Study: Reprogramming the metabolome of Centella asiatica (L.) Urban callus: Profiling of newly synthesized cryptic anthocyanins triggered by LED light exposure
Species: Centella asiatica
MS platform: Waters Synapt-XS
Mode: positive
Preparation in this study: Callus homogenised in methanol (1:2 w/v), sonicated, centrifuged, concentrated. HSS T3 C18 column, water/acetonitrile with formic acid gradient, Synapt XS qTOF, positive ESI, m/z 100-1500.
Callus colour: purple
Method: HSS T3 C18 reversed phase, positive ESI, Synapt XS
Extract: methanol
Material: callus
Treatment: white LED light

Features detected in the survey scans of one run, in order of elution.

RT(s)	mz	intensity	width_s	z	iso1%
88	247.082	2.3e2	2	-	-
88	256.153	3.8e2	2	-	-
88	241.178	2.8e2	4	-	-
88	361.186	3.1e2	5	-	-
88	174.092	2.2e2	3	-	-
88	219.153	2.2e2	3	-	-
88	164.089	2.0e2	3	-	-
89	231.107	1.8e2	1	-	-
89	446.201	1.8e2	3	-	-
89	280.122	2.8e2	5	-	-
89	390.210	4.9e2	3	-	-
90	526.239	2.3e2	1	-	-
90	610.251	4.4e2	2	1	31
90	440.205	3.2e2	4	1	33
90	184.102	4.2e2	5	-	-
90	223.128	2.9e2	2	-	-
91	147.057	3.7e2	5	-	-
91	216.115	2.5e2	1	-	-
91	215.156	1.9e2	3	-	-
91	175.136	3.8e2	3	-	-
91	354.318	2.8e2	2	-	-
91	166.072	4.0e2	5	-	-
91	158.105	2.0e2	3	-	-
92	526.255	3.0e2	5	-	-
93	280.125	3.2e2	4	-	-
93	136.087	2.3e2	4	-	-
93	215.156	1.9e2	3	-	-
93	237.147	2.0e2	4	-	-
93	241.173	1.9e2	5	-	-
93	224.147	3.6e2	16	-	-
95	158.110	1.9e2	1	-	-
96	229.175	4.7e2	13	-	-
96	259.116	2.1e2	2	-	-
96	241.175	1.9e2	2	-	-
96	325.141	1.9e2	1	-	-
97	174.092	5.8e2	3	-	-
97	354.312	2.1e2	9	-	-
97	472.195	4.4e2	2	1	37
97	158.109	2.2e2	4	-	-
98	280.123	3.2e2	2	-	-
98	361.195	2.2e2	3	-	-
98	259.112	2.1e2	2	-	-
98	472.187	5.5e2	3	1	29
98	175.133	3.4e2	7	-	-
98	258.132	3.9e2	4	-	-
98	171.166	2.4e2	9	-	-
98	188.069	2.2e2	3	-	-
99	236.144	3.2e2	5	-	-
99	525.244	2.0e2	3	-	-
99	165.067	3.9e2	2	-	-
99	241.177	3.1e2	2	-	-
99	200.007	2.2e2	4	-	-
100	231.107	5.1e2	3	-	-
101	258.130	2.7e2	1	-	-
101	221.111	3.6e2	5	-	-
102	237.158	3.2e2	3	-	-
102	200.004	2.6e2	3	-	-
102	362.186	2.5e2	4	-	-
102	233.135	2.4e2	5	-	-
102	187.143	2.1e2	9	-	-
102	170.108	3.6e2	5	-	-
102	158.975	2.5e2	9	-	-
102	158.016	2.3e2	6	-	-
102	316.141	1.8e2	3	-	-
102	226.173	2.1e2	2	-	-
103	524.235	2.2e2	2	-	-
103	220.102	2.2e2	3	-	-
103	316.148	1.9e2	2	-	-
103	158.977	2.2e2	1	-	-
103	280.123	2.9e2	4	-	-
103	183.096	2.8e2	3	-	-
104	524.252	2.4e2	4	-	-
104	279.182	1.9e2	8	-	-
104	280.118	2.3e2	2	-	-
105	201.105	5.6e2	5	-	-
105	369.061	5.1e2	1	-	-
105	190.071	4.3e2	5	-	-
105	318.131	3.4e2	5	-	-
105	269.128	2.8e2	5	-	-
105	170.058	2.7e2	4	-	-
105	436.205	5.2e2	1	-	-
105	272.136	4.8e2	3	-	-
105	183.093	4.4e2	4	-	-
105	248.610	4.3e2	2	2	41
105	324.162	4.3e2	3	-	-
105	180.102	4.2e2	3	-	-
105	439.214	2.7e2	5	-	-
105	318.125	2.6e2	2	-	-
105	361.184	2.2e2	3	-	-
105	209.120	5.2e2	3	-	-
105	461.155	4.6e2	4	1	41
105	340.136	3.0e2	2	-	-
105	361.178	2.8e2	2	-	-
105	204.106	2.4e2	9	-	-
105	304.169	2.3e2	3	-	-
105	441.191	5.8e2	3	-	-
105	188.072	4.5e2	5	-	-
105	341.140	3.0e2	1	-	-
105	194.102	2.6e2	4	-	-
105	170.061	2.6e2	1	-	-
105	446.192	2.3e2	3	1	33
105	266.034	1.9e2	4	-	-
106	163.075	2.9e2	4	-	-
106	444.196	2.9e2	2	-	-
106	175.135	2.1e2	3	-	-
106	325.141	3.7e2	2	-	-
106	369.064	3.7e2	2	-	-
106	415.110	2.0e2	4	-	-
106	214.088	3.0e2	5	-	-
107	524.243	2.4e2	1	-	-
107	175.129	2.3e2	2	-	-
107	319.178	3.2e2	2	1	32
107	363.222	2.4e2	2	-	-
108	227.176	1.9e2	2	-	-
108	381.112	4.3e2	1	-	-
108	362.224	5.3e2	5	-	-
109	370.238	2.4e2	3	-	-
109	237.108	5.8e2	3	-	-
109	280.121	3.4e2	5	-	-
109	229.174	2.4e2	3	-	-
110	352.112	2.6e2	1	-	-
110	362.124	2.4e2	1	-	-
111	242.179	1.9e2	5	-	-
111	229.173	2.3e2	5	-	-
111	352.114	2.4e2	2	-	-
112	201.104	2.3e2	2	-	-
112	354.308	1.9e2	3	-	-
112	362.119	3.8e2	5	-	-
112	209.149	3.0e2	6	-	-
112	246.166	4.7e2	4	-	-
112	280.089	2.9e2	2	-	-
112	205.121	1.8e2	3	-	-
112	271.087	1.8e2	3	-	-
113	201.107	2.2e2	3	-	-
113	207.064	2.1e2	5	-	-
113	474.250	2.6e2	1	-	-
113	258.145	2.6e2	3	-	-
113	362.112	2.1e2	2	-	-
114	201.107	2.2e2	3	-	-
114	220.105	1.9e2	2	-	-
114	279.180	2.1e2	4	-	-
114	354.318	1.8e2	6	-	-
114	280.117	2.4e2	4	-	-
114	224.151	2.0e2	3	-	-
115	171.167	2.0e2	3	-	-
116	196.115	3.4e2	3	-	-
116	280.124	2.8e2	1	-	-
117	381.109	2.5e2	3	-	-
117	205.083	3.0e2	2	-	-
117	280.120	3.2e2	2	-	-
118	332.218	2.8e2	3	-	-
118	196.114	2.7e2	4	-	-
118	366.162	2.0e2	6	-	-
118	516.278	1.9e2	4	-	-
119	310.122	2.9e2	3	-	-
119	516.266	2.2e2	5	-	-
119	332.205	2.8e2	4	-	-
120	279.178	2.2e2	2	-	-
121	280.122	3.2e2	13	-	-
121	237.106	4.4e2	2	-	-
121	284.125	2.3e2	7	-	-
121	235.140	2.0e2	7	-	-
121	270.178	1.9e2	2	-	-
122	205.090	2.1e2	3	-	-
122	187.144	2.1e2	3	-	-
122	201.105	5.0e2	4	-	-
123	214.090	3.0e2	5	-	-
123	237.110	4.4e2	4	-	-
124	426.202	2.5e2	4	-	-
125	270.180	3.1e2	3	-	-
125	182.095	2.6e2	2	-	-
125	360.181	1.8e2	9	-	-
126	334.192	3.4e2	2	-	-
126	279.180	2.1e2	3	-	-
127	393.222	2.0e2	3	-	-
127	187.142	1.8e2	2	-	-
128	334.186	3.8e2	2	-	-
128	158.017	2.5e2	9	-	-
128	200.006	2.6e2	3	-	-
128	294.185	1.9e2	3	-	-
128	194.134	1.8e2	2	-	-
128	360.183	2.2e2	2	-	-
129	280.084	3.2e2	3	-	-
129	233.133	3.8e2	4	-	-
130	207.062	2.4e2	5	-	-
130	315.151	5.5e2	3	-	-
130	216.074	2.5e2	4	-	-
130	265.118	2.7e2	3	-	-
130	251.130	2.1e2	3	-	-
130	271.090	2.4e2	3	-	-
130	175.040	2.0e2	3	-	-
130	315.156	5.3e2	3	-	-
130	354.318	2.2e2	11	-	-
131	360.178	1.8e2	4	-	-
131	371.275	3.0e2	3	1	29
131	221.112	5.4e2	3	-	-
132	171.164	2.6e2	15	-	-
132	194.139	2.0e2	2	-	-
133	280.120	3.1e2	14	-	-
133	375.151	3.2e2	3	-	-
